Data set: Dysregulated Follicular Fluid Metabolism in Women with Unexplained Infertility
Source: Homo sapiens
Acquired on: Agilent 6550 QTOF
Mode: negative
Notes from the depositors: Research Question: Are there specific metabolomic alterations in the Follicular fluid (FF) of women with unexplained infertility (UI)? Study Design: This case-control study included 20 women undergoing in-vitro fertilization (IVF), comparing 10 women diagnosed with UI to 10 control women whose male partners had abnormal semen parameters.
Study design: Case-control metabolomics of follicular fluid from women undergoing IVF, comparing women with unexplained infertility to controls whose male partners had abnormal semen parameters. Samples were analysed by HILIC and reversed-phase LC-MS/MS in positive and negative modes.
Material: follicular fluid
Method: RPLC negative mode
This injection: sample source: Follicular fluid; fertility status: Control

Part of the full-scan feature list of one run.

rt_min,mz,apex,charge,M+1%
0.72,187.8690,3.3e2,-,-
0.73,178.9775,6.8e2,-,-
0.75,208.9308,7.7e2,-,-
0.75,268.9070,6.3e2,-,-
0.75,280.9794,5.6e2,-,-
0.77,210.9438,7.9e2,-,-
0.77,260.9220,4.6e2,-,-
0.77,162.9942,4.3e2,-,-
0.78,159.8543,5.7e2,-,-
0.78,253.8200,4.6e2,-,-
0.80,218.9828,4.7e2,-,-
0.80,202.9567,3.9e2,-,-
0.80,358.9904,2.8e2,-,-
0.82,232.9230,7.9e2,-,-
0.82,171.0152,3.1e2,-,-
0.83,170.9843,5.4e2,-,-
0.83,276.9864,4.3e2,-,-
0.83,190.8861,4.0e2,-,-
0.83,186.9927,3.2e2,-,-
0.85,200.9126,7.0e2,-,-
0.85,230.9821,6.4e2,-,-
0.85,217.8441,5.6e2,-,-
0.85,348.8813,5.3e2,-,-
0.85,246.9197,5.1e2,-,-
0.85,264.9869,4.0e2,-,-
0.85,202.8236,3.0e2,-,-
0.89,162.0144,6.8e2,-,-
0.89,176.9922,2.7e2,-,-
0.90,142.9416,6.3e2,-,-
0.90,130.9865,5.0e2,-,-
0.90,256.8177,4.7e2,-,-
0.90,279.8498,4.5e2,-,-
0.90,282.9758,3.3e2,-,-
0.92,306.9303,3.9e2,-,-
0.92,356.9118,3.6e2,-,-
0.92,236.8918,3.1e2,-,-
0.94,154.9426,1.0e3,-,-
0.99,159.8403,1.3e3,-,-
1.10,212.8327,7.5e3,-,-
1.10,215.0254,6.0e3,-,-
1.10,128.9470,4.8e3,-,-
1.10,318.0872,3.3e3,-,-
1.10,115.9299,2.2e3,-,-
1.16,307.0220,6.3e3,-,-
1.16,102.9525,2.8e3,-,-
1.16,284.7670,2.5e3,-,-
1.16,187.9475,2.1e3,-,-
1.16,636.7111,1.8e3,-,-
1.16,286.7645,1.6e3,-,-
1.23,429.1283,7.3e3,-,-
1.23,248.0188,6.2e3,-,-
1.23,145.0564,5.9e3,-,-
1.23,197.0367,5.3e3,-,-
1.23,115.0347,5.1e3,-,-
1.23,400.9953,4.0e3,-,-
1.23,305.8595,3.8e3,-,-
1.23,470.9116,3.4e3,-,-
1.23,333.1146,3.4e3,-,-
1.23,312.9075,3.1e3,-,-
1.23,247.9010,3.0e3,-,-
1.23,245.9046,2.8e3,-,-
1.23,307.8566,2.4e3,-,-
1.23,304.9212,2.4e3,-,-
1.23,244.9658,2.3e3,-,-
1.23,303.8623,2.1e3,-,-
1.23,103.0361,2.1e3,-,-
1.23,131.0682,2.1e3,-,-
1.23,189.9445,2.0e3,-,-
1.23,133.9839,2.0e3,-,-
1.23,280.9390,1.8e3,-,-
1.23,421.7744,1.8e3,-,-
1.23,388.1220,1.7e3,-,-
1.23,297.9645,1.7e3,-,-
1.32,310.1085,7.0e3,-,-
1.32,128.0304,4.4e3,-,-
1.32,362.8790,3.9e3,-,-
1.32,250.9291,3.5e3,-,-
1.32,154.0562,3.0e3,-,-
1.32,360.8824,2.9e3,-,-
1.32,331.0498,2.8e3,-,-
1.32,312.1049,2.8e3,-,-
1.32,112.0476,2.6e3,-,-
1.32,222.0246,2.4e3,-,-
1.37,116.0666,6.8e3,-,-
1.37,101.0564,2.6e3,-,-
1.37,107.0461,2.6e3,-,-
1.37,410.7233,2.2e3,-,-
1.37,421.0903,2.2e3,-,-
1.37,350.7674,1.9e3,-,-
1.37,165.0662,1.8e3,-,-
1.37,137.0213,1.5e3,-,-
1.37,263.0171,1.4e3,-,-
1.37,381.1450,1.2e3,-,-
1.37,408.7256,1.1e3,-,-
1.43,236.8494,6.8e3,-,-
1.43,294.8067,3.8e3,-,-
1.43,292.8100,3.3e3,-,-
1.43,352.7653,3.0e3,-,-
1.43,157.8629,2.4e3,-,-
1.43,159.0957,2.3e3,-,-
